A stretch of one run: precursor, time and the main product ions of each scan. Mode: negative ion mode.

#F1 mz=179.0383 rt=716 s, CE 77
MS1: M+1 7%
**Strong, 50-100%** 62.162; 110.953; 119.636; 127.504; 137.235

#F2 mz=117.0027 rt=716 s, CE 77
**Strong, 50-100%** 73.030
**Weak, 0-10%** 99.009

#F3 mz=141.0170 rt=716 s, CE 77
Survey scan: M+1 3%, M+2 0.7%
**Strong, 50-100%** 59.014

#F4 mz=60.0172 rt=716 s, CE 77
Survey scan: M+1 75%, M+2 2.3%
**Strong, 50-100%** 60.017

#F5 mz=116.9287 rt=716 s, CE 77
**Strong, 50-100%** 73.030
**Weak, 0-10%** 99.009

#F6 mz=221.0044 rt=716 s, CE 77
**Strong, 50-100%** 139.001
**Medium, 10-50%** 51.816; 52.400; 59.757; 89.572

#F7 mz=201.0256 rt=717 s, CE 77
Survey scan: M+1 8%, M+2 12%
**Strong, 50-100%** 59.014
**Weak, 0-10%** 45.866; 84.755; 157.036; 159.661; 183.746; 201.025

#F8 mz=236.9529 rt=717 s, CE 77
**Strong, 50-100%** 116.929
**Medium, 10-50%** 99.926; 139.001
**Weak, 0-10%** 56.962; 59.014; 67.000

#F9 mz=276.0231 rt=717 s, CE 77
**Strong, 50-100%** 136.044; 168.992; 270.995
**Medium, 10-50%** 90.968

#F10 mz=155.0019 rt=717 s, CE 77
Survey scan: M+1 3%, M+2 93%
**Strong, 50-100%** 108.637

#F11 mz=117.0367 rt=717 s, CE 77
**Strong, 50-100%** 73.030
**Medium, 10-50%** 99.009

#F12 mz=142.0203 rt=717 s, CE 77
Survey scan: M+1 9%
**Strong, 50-100%** 59.014; 60.017
**Medium, 10-50%** 67.197; 77.821; 112.554

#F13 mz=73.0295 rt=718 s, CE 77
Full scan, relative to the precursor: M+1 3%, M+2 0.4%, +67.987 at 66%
**Strong, 50-100%** 73.030

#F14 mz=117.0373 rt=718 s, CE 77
**Strong, 50-100%** 73.030
**Weak, 0-10%** 99.009

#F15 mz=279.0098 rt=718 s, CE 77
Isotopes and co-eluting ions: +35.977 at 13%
**Strong, 50-100%** 117.019
**Medium, 10-50%** 73.030; 124.123; 139.000

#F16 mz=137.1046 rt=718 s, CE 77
**Strong, 50-100%** 137.105
**Medium, 10-50%** 99.926

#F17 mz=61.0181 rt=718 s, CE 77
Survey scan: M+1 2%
**Strong, 50-100%** 61.018

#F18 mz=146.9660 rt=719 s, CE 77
**Strong, 50-100%** 61.988
**Weak, 0-10%** 45.994

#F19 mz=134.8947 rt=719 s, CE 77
**Strong, 50-100%** 134.895
**Medium, 10-50%** 99.926
**Weak, 0-10%** 46.906; 88.078

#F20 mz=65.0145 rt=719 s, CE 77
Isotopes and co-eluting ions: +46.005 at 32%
**Strong, 50-100%** 65.015

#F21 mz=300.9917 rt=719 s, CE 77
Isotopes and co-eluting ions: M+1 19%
**Strong, 50-100%** 139.002; 300.991
**Medium, 10-50%** 233.006; 241.837

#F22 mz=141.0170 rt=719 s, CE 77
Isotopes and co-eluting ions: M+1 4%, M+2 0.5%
**Strong, 50-100%** 59.014

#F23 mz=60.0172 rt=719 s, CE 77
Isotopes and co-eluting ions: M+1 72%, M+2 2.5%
**Strong, 50-100%** 60.017

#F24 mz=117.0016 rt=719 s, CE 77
**Strong, 50-100%** 73.030
**Weak, 0-10%** 99.009

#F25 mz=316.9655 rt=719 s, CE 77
**Strong, 50-100%** 139.002; 316.968
**Medium, 10-50%** 154.976; 175.994; 237.104
**Weak, 0-10%** 52.954

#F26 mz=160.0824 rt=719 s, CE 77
**Strong, 50-100%** 160.082
**Medium, 10-50%** 59.362; 69.688; 95.295; 137.542

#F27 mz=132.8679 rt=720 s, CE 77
**Strong, 50-100%** 132.868
**Medium, 10-50%** 58.920; 113.933

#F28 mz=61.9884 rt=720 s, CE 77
**Strong, 50-100%** 61.988
**Weak, 0-10%** 45.994

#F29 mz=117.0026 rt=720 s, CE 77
**Strong, 50-100%** 73.030
**Medium, 10-50%** 99.009

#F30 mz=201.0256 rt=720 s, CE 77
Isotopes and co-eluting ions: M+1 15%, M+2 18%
**Strong, 50-100%** 59.014
**Weak, 0-10%** 47.409; 51.116; 57.224; 79.955; 99.839; 157.918; 195.415

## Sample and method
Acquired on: Thermo Orbitrap Exploris 240
Run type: pooled QC
This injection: material: Bacterial cells
Data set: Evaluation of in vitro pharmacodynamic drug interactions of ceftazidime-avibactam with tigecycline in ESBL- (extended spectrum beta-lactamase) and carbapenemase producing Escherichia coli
